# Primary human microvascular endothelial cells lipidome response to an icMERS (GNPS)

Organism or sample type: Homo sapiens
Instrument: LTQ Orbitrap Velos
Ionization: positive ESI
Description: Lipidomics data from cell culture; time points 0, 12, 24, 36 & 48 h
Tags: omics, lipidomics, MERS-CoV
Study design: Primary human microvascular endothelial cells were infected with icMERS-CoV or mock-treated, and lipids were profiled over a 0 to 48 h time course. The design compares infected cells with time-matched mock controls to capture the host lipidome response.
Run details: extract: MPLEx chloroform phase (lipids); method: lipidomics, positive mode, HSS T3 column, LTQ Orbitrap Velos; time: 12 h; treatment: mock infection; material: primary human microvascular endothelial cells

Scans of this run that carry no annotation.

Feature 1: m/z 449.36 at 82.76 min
# m/z,Intensity
85.0800,46
141.1003,100
142.1289,71
143.1700,18
149.0455,12
150.1225,5
286.2698,3
289.1928,44
290.1864,96
291.2573,100
307.1655,4
308.1811,26
309.1999,34
371.3402,4
389.4479,5
391.1871,7
393.1418,4
431.4843,13
433.0446,5

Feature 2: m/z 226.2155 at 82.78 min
# m/z,Intensity
57.9734,15
124.1435,4
127.1489,5
152.1743,8
155.1508,3
166.1149,27
167.0936,25
180.1991,53
181.2126,5
184.2003,9
185.0013,23
186.0899,9
208.1593,100
209.1747,47

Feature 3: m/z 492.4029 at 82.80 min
# m/z,Intensity
123.0334,10
136.1266,11
137.1704,11
168.9038,9
287.2742,8
345.1123,14
386.1875,12
392.0334,16
400.1001,9
404.4717,9
415.3473,11
432.2849,26
434.3445,47
435.4020,29
438.3600,6
446.7868,36
447.4778,100
465.5685,7
474.5434,88
475.2941,29
482.8156,9
484.1303,31

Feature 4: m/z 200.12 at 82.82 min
# m/z,Intensity
98.1280,22
102.1107,8
116.1578,6
123.0776,5
129.0941,10
140.1287,100
154.1521,38
157.1940,8
158.8478,27
164.1739,15
182.1890,51
183.1212,75

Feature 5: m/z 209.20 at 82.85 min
# m/z,Intensity
139.1061,9
149.0442,100
167.0125,55
191.0524,84

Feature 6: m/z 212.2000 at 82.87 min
# m/z,Intensity
106.9877,4
110.0659,3
124.1454,7
135.1057,5
138.1153,21
141.1355,97
150.1233,14
152.1304,100
155.1613,29
168.1951,8
179.2245,15
180.2025,14
188.9885,4
194.1533,55
195.2474,66
196.1120,4

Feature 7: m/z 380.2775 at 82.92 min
# m/z,Intensity
138.0972,6
208.0163,8
210.0168,11
217.1268,10
219.1355,10
238.2598,6
240.0988,8
250.0317,13
265.1912,6
278.1872,9
279.3129,11
290.2011,13
292.2294,7
309.3505,6
317.0213,7
319.3061,7
330.1772,7
344.2611,9
345.3250,19
361.7969,8
362.4181,100
363.3824,69

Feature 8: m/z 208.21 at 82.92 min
# m/z,Intensity
100.1118,100
182.1894,60

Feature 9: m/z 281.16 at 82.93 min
# m/z,Intensity
118.1085,15
149.0229,87
150.0261,100
151.0275,81
158.8773,14
169.1921,14
171.1175,16
173.7866,13
210.8348,17
223.7441,11
225.7502,12
228.7980,15

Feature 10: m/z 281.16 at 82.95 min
# m/z,Intensity
149.1013,11
150.0099,8
151.0396,15
205.1869,23
206.0875,52
207.0380,100
222.1986,4
223.0482,3
263.2391,12
264.2315,9

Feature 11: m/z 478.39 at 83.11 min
# m/z,Intensity
102.1272,13
103.1306,5
167.9932,10
263.8986,3
304.9026,19
322.9131,23
360.8372,26
418.8539,4
419.8509,100

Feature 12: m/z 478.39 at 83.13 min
# m/z,Intensity
125.1105,7
168.0826,14
220.1924,6
223.0965,9
270.1900,6
282.2265,5
296.1798,13
324.3358,10
326.3614,6
348.2195,11
356.3342,8
367.1184,4
391.4166,5
406.3075,8
418.2224,17
420.3755,19
421.1353,15
446.3402,12
449.5518,5
460.2093,100
461.3804,87
462.5588,18

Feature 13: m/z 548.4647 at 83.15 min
# m/z,Intensity
123.1074,12
264.2873,17
267.1972,10
280.2768,12
292.2630,10
302.3498,16
348.4248,14
407.8278,13
409.1879,24
436.7333,13
448.8146,23
461.2835,25
463.2968,14
472.3959,13
475.4177,21
488.7044,18
489.3617,15
490.3705,71
493.0050,12
505.4291,16
530.6865,29
531.5816,100

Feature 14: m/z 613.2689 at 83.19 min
# m/z,Intensity
237.2236,3
239.1904,49
340.0190,26
355.2130,8
356.1662,5
357.2398,9
359.2318,6
405.7500,3
537.3312,4
553.2310,5
554.4506,4
593.8812,4
594.5486,10
595.7040,32
596.4308,100

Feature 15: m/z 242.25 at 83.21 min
# m/z,Intensity
130.1484,7
143.1652,53
145.1416,3
156.0773,5
166.1159,6
169.1396,4
180.9974,5
182.0553,100
183.1047,31
184.1371,96
196.1346,29
199.9037,14
200.9500,4
215.0914,7
224.1905,13
225.1826,14

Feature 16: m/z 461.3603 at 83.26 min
# m/z,Intensity
83.1131,9
85.0845,46
99.1050,45
141.1214,82
149.1200,10
155.1049,68
289.1235,100
303.1449,79
307.2062,41
321.2520,28
403.2355,4
443.4407,5

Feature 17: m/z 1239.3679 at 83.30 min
# m/z,Intensity
280.6966,50
295.1035,50
351.1849,40
563.7245,17
596.5328,100
613.5018,18
643.7247,40
841.7192,52
888.9781,92
936.2119,60
989.8279,64
1038.9927,75
1106.9977,49
1107.7234,40
1110.4801,58
1167.6466,40
1176.1415,41
1186.1687,55
1193.1307,52
1209.1644,25
1219.6475,48
1221.4161,71

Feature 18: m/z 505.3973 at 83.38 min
# m/z,Intensity
179.1849,68
299.1727,45
323.2823,32
347.3594,29
363.8794,44
379.3303,49
399.3512,38
403.2011,29
407.2735,63
417.2956,74
431.2113,30
445.3159,71
446.1534,49
447.3001,49
449.5428,29
458.9394,31
463.3253,30
478.3739,39
487.4644,100
489.3083,34
490.2833,30
496.9950,56

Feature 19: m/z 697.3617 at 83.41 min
# m/z,Intensity
311.2198,10
323.3990,70
339.9478,38
386.9643,4
455.4519,3
550.5599,4
552.7611,9
580.6718,20
599.8016,4
614.3665,6
638.6365,4
639.6179,5
678.8588,12
680.2089,100

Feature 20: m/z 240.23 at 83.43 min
# m/z,Intensity
72.0613,13
102.1011,4
119.1348,3
122.0768,4
127.0905,6
136.0768,18
139.1801,4
142.1842,5
151.0179,5
164.1550,31
166.1893,10
178.9524,9
180.1816,65
181.1333,70
181.9978,100
183.1862,9
194.2178,63
196.2161,5
207.2281,10
222.1866,43
223.2686,48
225.1678,6

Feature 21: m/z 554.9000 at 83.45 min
# m/z,Intensity
270.2531,4
296.3432,4
298.3445,4
470.3812,6
480.4130,5
494.4374,3
497.3130,7
536.5819,33
537.7870,100
538.6956,11

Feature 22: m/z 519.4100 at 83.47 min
# m/z,Intensity
123.1165,18
165.0924,15
251.0973,25
309.2255,45
327.3577,36
346.2540,22
379.2528,34
389.4636,17
395.4505,19
407.3449,34
417.9848,32
429.2783,19
437.2835,26
445.1841,18
458.7146,28
461.4905,36
462.4907,16
472.1514,21
492.5708,23
501.5433,100
502.6831,81
503.9145,15

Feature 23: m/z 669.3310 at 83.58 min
# m/z,Intensity
277.2966,9
295.2766,89
340.0482,23
436.1825,5
550.8589,7
552.7204,26
651.2319,11
652.3624,100

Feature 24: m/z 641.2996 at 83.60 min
# m/z,Intensity
267.3181,69
340.0068,23
581.0707,3
622.7573,11
623.5713,26
624.2738,100

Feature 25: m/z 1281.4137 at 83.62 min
# m/z,Intensity
293.1835,7
463.0377,5
527.4588,7
642.7913,6
694.5866,4
703.4916,6
1011.9547,5
1013.0843,8
1015.0168,6
1029.9281,8
1076.9105,5
1124.9336,6
1154.6732,6
1222.1222,10
1229.6068,4
1235.3657,4
1244.3865,5
1251.5140,7
1253.1903,6
1263.3167,16
1264.1998,14
1281.4227,100

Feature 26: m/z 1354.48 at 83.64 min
# m/z,Intensity
1337.4879,100

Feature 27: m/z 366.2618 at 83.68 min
# m/z,Intensity
135.0800,4
138.1588,7
150.9489,7
152.9742,19
159.1650,9
169.9991,10
180.0331,17
197.0531,9
198.1821,13
204.0266,7
224.2307,7
279.2563,9
280.1942,4
292.0395,10
306.3605,38
307.2554,28
308.3390,25
309.1408,71
331.3899,10
340.1854,13
348.3583,100
349.4144,89

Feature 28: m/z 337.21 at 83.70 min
# m/z,Intensity
85.0157,8
109.0404,20
121.1159,18
122.9732,6
125.1200,9
166.1338,14
169.1516,10
181.0952,9
188.9958,11
191.1165,9
193.0691,14
238.2047,10
264.1046,10
267.2102,7
274.3170,7
278.1279,11
291.2150,19
295.1986,48
301.2960,25
307.3098,8
319.2705,100
320.2982,28

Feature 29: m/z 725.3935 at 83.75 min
# m/z,Intensity
333.4121,40
340.0504,27
351.3601,100
361.4023,5
364.3587,11
365.3225,19
415.2954,6
468.5329,4
538.6310,8
562.7802,4
568.1536,4
580.9637,8
594.9383,7
608.7991,82
627.6612,24
665.2639,5
666.6009,50
667.5124,8
706.9045,17
707.7179,52
708.5754,62
717.4448,15

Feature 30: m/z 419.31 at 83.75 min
# m/z,Intensity
149.0227,19
359.8300,4
360.8375,100

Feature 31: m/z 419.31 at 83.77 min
# m/z,Intensity
85.1007,28
127.0797,63
127.9905,5
141.1803,21
149.0627,28
249.2138,6
261.1528,18
269.0859,4
271.1523,5
275.0896,100
279.2284,11
289.1655,37
293.2711,24
301.1989,9
303.2117,4
321.3311,4
359.1006,5
361.2656,5
363.1827,6
383.2135,5
401.2762,14
402.2153,23

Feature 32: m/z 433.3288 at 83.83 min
# m/z,Intensity
85.0986,41
99.1345,16
127.1258,73
141.0958,65
148.9404,21
275.1165,89
289.1096,100
293.1798,25
307.3297,26
320.7137,7
322.9315,4
375.2088,7
415.3892,6
416.2831,6

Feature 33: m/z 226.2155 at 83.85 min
# m/z,Intensity
58.0025,6
126.1543,8
127.0794,3
141.1367,12
164.2080,7
166.1031,50
171.1658,5
178.1964,5
184.0066,11
185.0771,29
192.0824,11
194.2230,9
208.1716,100
209.2330,54

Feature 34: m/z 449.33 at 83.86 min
# m/z,Intensity
100.1396,14
141.1086,87
142.1028,75
143.1861,25
149.0002,11
150.1018,7
151.1439,5
289.1292,48
290.2377,95
291.2261,100
307.2288,10
308.2734,46
309.2019,34
335.2319,4
351.7857,6
361.3551,4
364.3947,5
371.3040,5
391.3058,4
393.0282,4
413.4613,7
431.4452,18

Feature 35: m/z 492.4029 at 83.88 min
# m/z,Intensity
164.9460,22
223.9634,29
229.8344,16
250.0952,14
256.2219,13
270.3214,27
304.3042,13
359.3327,15
364.2205,17
379.2511,33
408.2348,17
415.4844,12
432.0240,15
434.3027,20
436.4477,26
447.3392,64
448.0150,12
448.6595,13
457.5177,33
464.4567,16
474.4850,100
475.3854,35

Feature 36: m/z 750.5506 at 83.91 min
# m/z,Intensity
319.1473,9
359.4444,10
361.3743,17
364.3937,63
387.3585,61
390.3128,100
399.3055,10
471.4074,11
485.5930,17
494.3674,14
515.3820,8
605.9053,12
609.6964,14
658.4255,8
686.5722,10
707.6491,11
715.7014,14
723.6920,9
731.9565,16
732.7249,96
733.6539,24
742.6317,11

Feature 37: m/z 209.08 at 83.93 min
# m/z,Intensity
139.1651,9
149.0437,100
167.0631,56
191.0170,88

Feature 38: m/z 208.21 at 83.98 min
# m/z,Intensity
100.1120,100

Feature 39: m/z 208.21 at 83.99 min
# m/z,Intensity
109.1363,17
122.0676,14
148.1543,14
149.1199,76
149.8800,5
163.1984,15
164.8733,10
166.0300,39
167.0763,100
173.2109,20
184.9953,9
191.1595,80
192.0468,11

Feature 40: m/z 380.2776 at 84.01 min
# m/z,Intensity
97.0367,16
121.0817,22
196.1146,22
244.8133,24
248.2065,15
250.1013,21
259.7430,18
266.0208,16
267.3274,16
268.2003,29
281.1302,81
295.0695,37
305.1759,18
310.1380,34
319.3272,19
320.1371,50
321.2555,79
322.1345,31
338.1128,60
345.3223,23
362.3233,87
363.3943,100

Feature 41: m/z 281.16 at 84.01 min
# m/z,Intensity
104.9918,18
149.0229,81
150.0261,100
151.0274,95
224.0730,13
281.1595,31

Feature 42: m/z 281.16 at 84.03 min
# m/z,Intensity
149.0950,9
149.9913,13
151.0171,10
205.0040,23
206.0490,36
207.0949,100
263.2308,16
264.2459,4

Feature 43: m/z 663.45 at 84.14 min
# m/z,Intensity
551.3366,16
607.3799,100
646.8517,6

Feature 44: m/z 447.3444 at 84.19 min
# m/z,Intensity
99.1379,19
141.1060,86
149.0001,6
289.1582,100
307.1932,35

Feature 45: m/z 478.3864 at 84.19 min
# m/z,Intensity
102.1273,13
167.9929,13
263.8987,8
304.9030,24
322.9139,24
360.8371,36
418.8558,5
419.4941,3
419.8508,100

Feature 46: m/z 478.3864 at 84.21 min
# m/z,Intensity
121.0672,8
167.9969,13
207.1217,8
226.1267,7
252.1232,9
279.1937,12
281.9188,14
331.1940,7
339.1194,9
385.2747,7
404.3364,10
418.7867,24
419.6730,37
421.3143,18
433.5090,8
436.8819,15
442.5224,12
443.3104,13
447.5005,7
460.4314,100
461.3670,45
462.4500,18

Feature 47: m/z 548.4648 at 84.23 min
# m/z,Intensity
97.1207,10
179.0340,11
180.0979,10
227.2215,14
306.2057,20
313.3520,10
362.3463,13
366.3002,13
392.8006,15
405.8163,9
415.3771,15
475.5420,30
488.3589,12
490.4948,31
491.2903,9
498.9296,11
506.5228,13
512.5197,13
518.7274,9
530.5284,100
531.4847,70
532.2667,14

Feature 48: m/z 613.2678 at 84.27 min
# m/z,Intensity
221.1068,3
239.1685,30
264.3150,3
339.9780,10
357.1809,8
358.1076,5
496.9065,4
555.5002,3
594.2676,3
596.0841,100

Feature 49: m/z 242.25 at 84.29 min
# m/z,Intensity
105.0785,3
125.0746,3
143.1560,42
155.1498,5
181.1975,4
182.0347,96
183.1314,26
184.1521,100
196.1864,29
197.0924,6
200.1123,3
200.9764,4
213.8638,3
224.2746,19
225.1362,13

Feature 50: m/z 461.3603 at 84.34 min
# m/z,Intensity
85.0761,36
99.1361,39
113.1270,5
141.1324,80
149.0822,13
155.0973,62
287.7596,3
289.1166,100
303.1124,81
307.1792,43
321.2964,30
403.2916,4
443.2957,4

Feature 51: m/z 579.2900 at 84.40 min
# m/z,Intensity
301.1365,100
561.4319,4
562.7075,32
570.9232,3

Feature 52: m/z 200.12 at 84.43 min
# m/z,Intensity
59.0886,21
73.0433,4
97.0852,12
103.0129,29
111.9464,6
128.0375,17
142.0634,34
154.1326,74
158.1178,16
159.0203,21
165.2043,10
167.1733,8
182.2173,68
183.1120,100

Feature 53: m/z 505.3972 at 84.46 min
# m/z,Intensity
155.0479,17
227.2398,17
250.9202,16
253.1899,8
275.1954,11
283.2014,8
337.3217,9
375.2872,8
411.3083,26
429.3299,14
436.0352,20
444.9498,25
446.7264,8
461.3637,10
469.3883,13
470.3958,8
478.4717,19
487.3516,100
488.2849,23
489.0619,21
492.0596,11
497.1514,43

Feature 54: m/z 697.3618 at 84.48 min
# m/z,Intensity
209.2491,4
305.2847,15
306.0463,5
311.3147,10
323.3722,100
339.9838,35
556.0216,4
566.7688,4
580.6482,13
637.5132,5
638.4358,3
639.8132,4
678.7148,8
680.3560,97

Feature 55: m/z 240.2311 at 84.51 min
# m/z,Intensity
126.1222,10
127.1401,5
136.0591,9
152.1865,6
154.1212,18
164.1937,35
166.1552,15
169.1685,30
170.2226,7
179.1196,17
180.1247,49
181.0838,100
182.1299,89
183.2000,4
194.1862,65
195.0922,7
198.0686,5
199.1306,13
205.2110,12
207.0290,34
222.1971,77
223.2648,65

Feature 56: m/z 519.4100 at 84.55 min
# m/z,Intensity
195.1225,26
219.1285,11
255.1827,15
266.9783,10
280.8318,21
309.2136,15
311.3263,11
327.2760,14
329.3038,21
333.7007,26
337.2797,15
371.8924,16
425.2062,12
456.1381,11
457.2913,13
459.3682,26
461.2874,13
491.1330,11
492.3490,27
501.4723,100
502.3905,51
503.3513,45

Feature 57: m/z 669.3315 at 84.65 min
# m/z,Intensity
277.3069,9
295.1961,67
311.3350,5
339.9827,21
435.9876,5
552.6639,17
610.2489,3
651.0824,14
652.1915,100

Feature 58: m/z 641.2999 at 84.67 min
# m/z,Intensity
249.1685,5
267.2678,54
340.0645,20
524.6706,4
525.4769,3
583.4329,3
622.1440,4
624.1848,100

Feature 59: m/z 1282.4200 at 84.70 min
# m/z,Intensity
385.1819,16
667.7433,10
694.7331,18
779.4090,23
820.0044,15
1027.6683,21
1030.8337,44
1037.6235,10
1047.9735,36
1048.9808,45
1056.9801,7
1101.0433,13
1134.9774,6
1195.2384,11
1223.6010,25
1228.7079,13
1237.8044,31
1244.6257,32
1250.5880,29
1263.8188,18
1265.3466,100

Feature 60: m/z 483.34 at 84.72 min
# m/z,Intensity
171.0514,17
174.0386,9
228.1241,14
283.1826,13
313.1661,10
328.6824,14
329.3539,52
343.2887,33
365.1702,11
371.3057,10
380.1201,14
395.3032,16
398.2792,22
409.3763,12
423.4344,37
424.1279,11
425.1276,23
439.4599,13
465.4626,60
466.4225,100
467.1856,17
474.9788,30
